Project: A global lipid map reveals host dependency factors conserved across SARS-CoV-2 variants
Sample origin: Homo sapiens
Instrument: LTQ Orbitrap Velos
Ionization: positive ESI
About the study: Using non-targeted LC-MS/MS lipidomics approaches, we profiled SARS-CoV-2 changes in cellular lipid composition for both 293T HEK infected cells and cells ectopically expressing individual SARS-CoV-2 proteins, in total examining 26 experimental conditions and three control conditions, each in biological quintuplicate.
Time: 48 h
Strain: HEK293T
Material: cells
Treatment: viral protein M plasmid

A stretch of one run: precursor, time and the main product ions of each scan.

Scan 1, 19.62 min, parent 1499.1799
strong (>30%): 746.574 753.645
medium (5-30%): 752.776 760.589 767.657 929.685 1440.314
weak (<5%): 747.611 936.783

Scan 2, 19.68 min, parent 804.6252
strong (>30%): 184.074 605.553 619.570
medium (5-30%): 97.102 244.958 628.048 663.545
weak (<5%): 95.086 188.922 199.767 222.143 237.039 271.072 294.136 297.878 326.023 569.123 576.973

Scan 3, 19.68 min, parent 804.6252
strong (>30%): 605.573 619.583 746.598
medium (5-30%): 631.520 663.542 745.303
weak (<5%): 464.426

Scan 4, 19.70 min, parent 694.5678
strong (>30%): 184.074
medium (5-30%): 185.078 186.079
weak (<5%): 184.054

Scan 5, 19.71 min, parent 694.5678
strong (>30%): 184.051 185.061
medium (5-30%): 186.052

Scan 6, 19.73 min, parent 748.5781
strong (>30%): 184.064 185.072 364.306
medium (5-30%): 186.087 385.419 730.558
weak (<5%): 624.687

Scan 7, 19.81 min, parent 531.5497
strong (>30%): 271.314
medium (5-30%): 259.314 289.324
weak (<5%): 105.001 184.076 271.340 403.258 473.193

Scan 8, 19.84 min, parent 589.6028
strong (>30%): 513.686 531.531
medium (5-30%): 137.182 221.269 251.291 265.291 361.405 475.686 532.179 571.618
weak (<5%): 149.066 233.269 268.216 349.099 465.429

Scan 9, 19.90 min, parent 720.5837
strong (>30%): 184.074
medium (5-30%): 185.078 186.079

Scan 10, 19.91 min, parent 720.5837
strong (>30%): 184.053
medium (5-30%): 185.045 186.114
weak (<5%): 677.558

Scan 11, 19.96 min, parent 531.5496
strong (>30%): 271.314
medium (5-30%): 100.006 105.001 168.196 184.075 193.941 225.767 259.314 264.264 272.755 289.324 304.321 327.003 352.794 357.831 499.112 503.365

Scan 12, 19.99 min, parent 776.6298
strong (>30%): 386.289 390.279 391.283 392.276
medium (5-30%): 385.294 387.304 591.557 635.514 758.630
weak (<5%): 293.363 716.630 717.583 733.440

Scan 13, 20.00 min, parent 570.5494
strong (>30%): 225.170 272.276
medium (5-30%): 123.077 135.111 149.167 207.185 254.280 271.280 328.321 496.602
weak (<5%): 121.044 125.139 137.058 139.138 153.160 163.124 299.348

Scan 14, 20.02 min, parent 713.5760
strong (>30%): 572.571
medium (5-30%): 570.582 571.600

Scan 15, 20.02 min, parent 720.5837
strong (>30%): 184.074
medium (5-30%): 185.078 186.079

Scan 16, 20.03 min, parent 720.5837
strong (>30%): 184.069 185.074
medium (5-30%): 186.072

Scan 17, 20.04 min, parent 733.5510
strong (>30%): 120.967 164.009 570.550 592.532
medium (5-30%): 145.998 184.074 448.283 690.509
weak (<5%): 185.078 225.222 272.298 401.208 419.219 610.542 733.551

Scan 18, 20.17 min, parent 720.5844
strong (>30%): 184.074
medium (5-30%): 185.078 186.079

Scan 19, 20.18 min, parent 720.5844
strong (>30%): 184.065
medium (5-30%): 185.076 186.058

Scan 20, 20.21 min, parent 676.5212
strong (>30%): 311.260 312.263 313.266
medium (5-30%): 266.286 267.289 364.261 365.267 366.269 535.510
weak (<5%): 95.086 97.102 121.102 135.118 149.134 150.137 238.226 268.292 285.299

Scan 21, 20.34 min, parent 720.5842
strong (>30%): 184.074
medium (5-30%): 185.078 186.079

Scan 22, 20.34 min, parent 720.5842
strong (>30%): 184.056
medium (5-30%): 185.050 186.070

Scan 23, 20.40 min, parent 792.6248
strong (>30%): 607.649 651.533 733.635 734.579
medium (5-30%): 184.134 605.658 606.606 732.872 774.746
weak (<5%): 612.414 749.556

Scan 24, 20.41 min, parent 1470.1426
strong (>30%): 734.584 735.613 736.616
medium (5-30%): 748.651 749.621 750.665 918.780
weak (<5%): 917.794 919.720 1410.535 1411.305

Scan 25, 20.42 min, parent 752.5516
strong (>30%): 364.318 365.275 366.305 388.286 389.295 391.303 734.599
medium (5-30%): 362.312 363.334 387.317 390.378 392.284 693.541 709.459
weak (<5%): 266.253 267.283 361.327 611.502

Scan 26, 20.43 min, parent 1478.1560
strong (>30%): 734.564 744.566
medium (5-30%): 748.554 758.630 917.587
weak (<5%): 718.593 760.617 927.732 1419.123

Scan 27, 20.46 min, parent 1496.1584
strong (>30%): 734.572 735.592 736.574 760.655 761.637 762.627
medium (5-30%): 748.567 749.589 750.631 774.626 775.623 776.692 918.698 944.666 1437.166
weak (<5%): 917.682 919.646 945.745

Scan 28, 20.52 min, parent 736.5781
strong (>30%): 184.074
medium (5-30%): 185.078 186.079

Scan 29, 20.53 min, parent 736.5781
strong (>30%): 184.043
medium (5-30%): 185.034 186.111

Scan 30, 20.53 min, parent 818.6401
strong (>30%): 184.056 760.645
medium (5-30%): 578.550 633.725 677.647
weak (<5%): 480.552 759.028

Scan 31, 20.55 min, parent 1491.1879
strong (>30%): 731.634 760.599 943.636
medium (5-30%): 730.560 774.634 942.322
weak (<5%): 713.539 745.717 761.669 914.727

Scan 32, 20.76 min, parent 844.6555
strong (>30%): 184.074 659.602
medium (5-30%): 95.086 265.255 321.318 352.287 511.143
weak (<5%): 97.102 154.027 183.053 225.035 307.078 318.110 321.938 340.351 363.088 398.386 490.799

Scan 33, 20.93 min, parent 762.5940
strong (>30%): 184.048
medium (5-30%): 185.067 186.056
weak (<5%): 480.258 506.293 718.580 719.629

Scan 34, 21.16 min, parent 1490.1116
strong (>30%): 604.611 718.417 745.564
medium (5-30%): 603.775 716.739 744.395 758.583 760.704 770.767 786.761
weak (<5%): 746.641

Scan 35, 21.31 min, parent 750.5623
strong (>30%): 184.074
medium (5-30%): 185.078 186.079
weak (<5%): 146.982 164.009 184.053 707.497

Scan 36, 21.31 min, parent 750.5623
strong (>30%): 184.065 707.566
medium (5-30%): 185.067 186.141 364.311 387.405 392.379 625.670 626.580 663.558 706.555
weak (<5%): 359.393 483.405 608.666 609.526 732.676

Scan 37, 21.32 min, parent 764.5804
strong (>30%): 378.269 387.277
medium (5-30%): 404.276 746.576
weak (<5%): 184.123 280.278 361.279 623.615

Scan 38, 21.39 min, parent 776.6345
strong (>30%): 184.019 392.274
medium (5-30%): 185.029 186.092 385.304 652.585 733.494 758.625 776.638
weak (<5%): 364.308 390.251 635.609 732.477

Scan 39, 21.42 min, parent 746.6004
strong (>30%): 184.048
medium (5-30%): 185.054 186.052 605.578
weak (<5%): 505.373 506.416

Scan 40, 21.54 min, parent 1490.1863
strong (>30%): 744.667 745.632 746.614
medium (5-30%): 720.698 743.999 758.618 759.597 760.648 770.546 927.659 928.630 929.684 1431.218
weak (<5%): 1430.049

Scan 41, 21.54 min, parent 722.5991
strong (>30%): 184.074
medium (5-30%): 185.078 186.079

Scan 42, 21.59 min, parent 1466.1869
strong (>30%): 720.644 721.658 745.670 746.636
medium (5-30%): 722.643 734.619 744.649 759.674 760.659 903.769 928.691 929.674 1407.184
weak (<5%): 735.769 736.702 758.626 927.692 1406.547

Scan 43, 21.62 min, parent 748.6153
strong (>30%): 184.062 705.555
medium (5-30%): 185.045 186.034
weak (<5%): 386.364 607.586 625.651

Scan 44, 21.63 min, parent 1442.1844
strong (>30%): 720.588 721.635 722.629
medium (5-30%): 734.621 735.686 736.666 903.685 904.731
weak (<5%): 905.772 1382.608 1383.361

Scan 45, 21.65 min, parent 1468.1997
strong (>30%): 720.616 721.601 722.601 746.671 747.649 748.646
medium (5-30%): 734.577 735.615 736.620 760.589 761.663 762.722 904.713 929.682 930.760 931.674 1409.265
weak (<5%): 905.682

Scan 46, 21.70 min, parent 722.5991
strong (>30%): 184.074
medium (5-30%): 185.078 186.079

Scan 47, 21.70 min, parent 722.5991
strong (>30%): 184.081 185.079
medium (5-30%): 186.081
weak (<5%): 705.603

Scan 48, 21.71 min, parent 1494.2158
strong (>30%): 746.653 747.701 748.681
medium (5-30%): 760.701 761.676 762.661 930.704 931.753 1435.344
weak (<5%): 929.833

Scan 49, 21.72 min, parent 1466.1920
strong (>30%): 720.585 746.662
medium (5-30%): 734.598 745.862 760.649 903.730 929.601
weak (<5%): 721.448 747.272 1407.197

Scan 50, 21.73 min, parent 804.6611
strong (>30%): 419.413 605.687 619.746 663.614 745.960 761.522
medium (5-30%): 184.155 186.137 386.353 418.410 420.491 464.443 523.631 641.858 664.641 746.832 760.460 786.702

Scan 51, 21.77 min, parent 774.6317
strong (>30%): 184.057
medium (5-30%): 185.076 731.559
weak (<5%): 186.070 633.553

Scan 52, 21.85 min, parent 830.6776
strong (>30%): 184.075
medium (5-30%): 152.196 185.078 186.079 746.758
weak (<5%): 95.086 126.840 140.100 188.106 220.830 280.868 354.701

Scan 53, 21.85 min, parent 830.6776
strong (>30%): 464.348 645.606 770.560 771.651 772.642 812.837
medium (5-30%): 184.019 462.406 465.317 564.566 605.722 609.731 668.837 689.190 689.895 748.626 787.645 794.706

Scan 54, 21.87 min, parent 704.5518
strong (>30%): 339.291 340.294 341.297
medium (5-30%): 184.073 266.285 267.289 268.292 313.275 314.279 315.283 364.261 365.268 366.270
weak (<5%): 95.086 100.004 243.969 589.177 686.550

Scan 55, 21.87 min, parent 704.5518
strong (>30%): 340.326 364.307 365.314 366.320 686.592
medium (5-30%): 339.307 341.328 390.341 391.357 392.336
weak (<5%): 313.374 314.355 563.675

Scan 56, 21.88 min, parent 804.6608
strong (>30%): 390.308 415.350
medium (5-30%): 523.458 663.619 786.696
weak (<5%): 292.335 605.699 619.669 703.474 746.555

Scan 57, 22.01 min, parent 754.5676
strong (>30%): 392.330 393.310 394.311 736.598
medium (5-30%): 361.277 362.263 363.266 613.614 695.603 711.563
weak (<5%): 391.705 710.555 735.762

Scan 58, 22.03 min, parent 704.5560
strong (>30%): 563.620
medium (5-30%): 340.389 364.328 365.343 366.350 393.369 686.654
weak (<5%): 339.379 341.389 392.369 394.397

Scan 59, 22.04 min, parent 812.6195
strong (>30%): 184.066 752.635
medium (5-30%): 753.653 754.729
weak (<5%): 628.654 751.527 769.638

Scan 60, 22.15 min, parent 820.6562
strong (>30%): 761.590 762.623
medium (5-30%): 183.950 635.687 679.665 760.624 802.520
weak (<5%): 506.393 547.671 552.464 637.718 665.563 678.979 777.635

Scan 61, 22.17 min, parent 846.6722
strong (>30%): 661.627 788.568
medium (5-30%): 184.009
weak (<5%): 578.441 705.628 786.586 789.310

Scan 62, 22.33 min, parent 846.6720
strong (>30%): 661.699
medium (5-30%): 705.669 788.721
weak (<5%): 662.431 787.878

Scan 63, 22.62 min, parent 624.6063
strong (>30%): 297.280 338.386 548.483 566.636 606.795
medium (5-30%): 187.170 311.316 330.765 333.814 342.345 368.359 369.310 503.348 509.696 551.618 605.710 607.687 615.080

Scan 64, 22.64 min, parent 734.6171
strong (>30%): 593.562
medium (5-30%): 184.025 537.581 555.640 636.537
weak (<5%): 465.296 466.337 493.366 494.342 554.973 614.641

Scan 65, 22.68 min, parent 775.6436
strong (>30%): 184.006 634.642 651.694 677.682 717.665
medium (5-30%): 185.084 632.641 633.647 650.635 716.766 731.578 733.675 757.843
weak (<5%): 392.288 576.690 606.686 715.597 732.579

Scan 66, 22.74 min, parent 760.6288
strong (>30%): 184.051 619.582
medium (5-30%): 605.595
weak (<5%): 620.190 662.622

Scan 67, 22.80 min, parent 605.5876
strong (>30%): 299.237 346.339 570.580 588.581
medium (5-30%): 265.300 341.304 569.696 587.963
weak (<5%): 300.192 345.386

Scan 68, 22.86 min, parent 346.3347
strong (>30%): 254.263 272.304
medium (5-30%): 81.099 83.068 93.059 95.098 96.091 98.134 99.075 111.053 114.138 121.046 135.081 149.109 163.124 172.184 253.302 271.313

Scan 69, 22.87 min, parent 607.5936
strong (>30%): 300.281 347.358 551.334 572.627 590.546
medium (5-30%): 299.310 301.302 342.387 346.347 348.408 495.298 550.663 571.613 589.394
weak (<5%): 265.108 343.335

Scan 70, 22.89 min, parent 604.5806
strong (>30%): 264.279 299.263 345.350 569.584 586.534 587.556
medium (5-30%): 266.293 347.300 568.686 574.595
weak (<5%): 300.375 313.382 325.253 336.149 348.305 362.367

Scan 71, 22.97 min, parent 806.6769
strong (>30%): 392.310 415.374
medium (5-30%): 386.364 418.330 420.401 421.379 422.431 497.397 665.718 788.685
weak (<5%): 364.415 385.377 387.337 389.377 390.406 446.418 551.527 748.744

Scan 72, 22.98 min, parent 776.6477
strong (>30%): 184.071 733.527
medium (5-30%): 185.063 414.392 635.585
weak (<5%): 186.034 465.348 483.308 653.747 734.264

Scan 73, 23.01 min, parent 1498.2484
strong (>30%): 748.622 749.621 750.622
medium (5-30%): 762.629 763.635 764.772 932.677 933.792 1439.367
weak (<5%): 931.585 1438.466

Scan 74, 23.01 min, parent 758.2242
strong (>30%): 149.046 225.044 281.052 299.063 355.072 359.030 415.038
medium (5-30%): 91.058 167.056 184.074 221.085 239.096 285.011 341.019 344.978 429.090 475.005
weak (<5%): 223.065
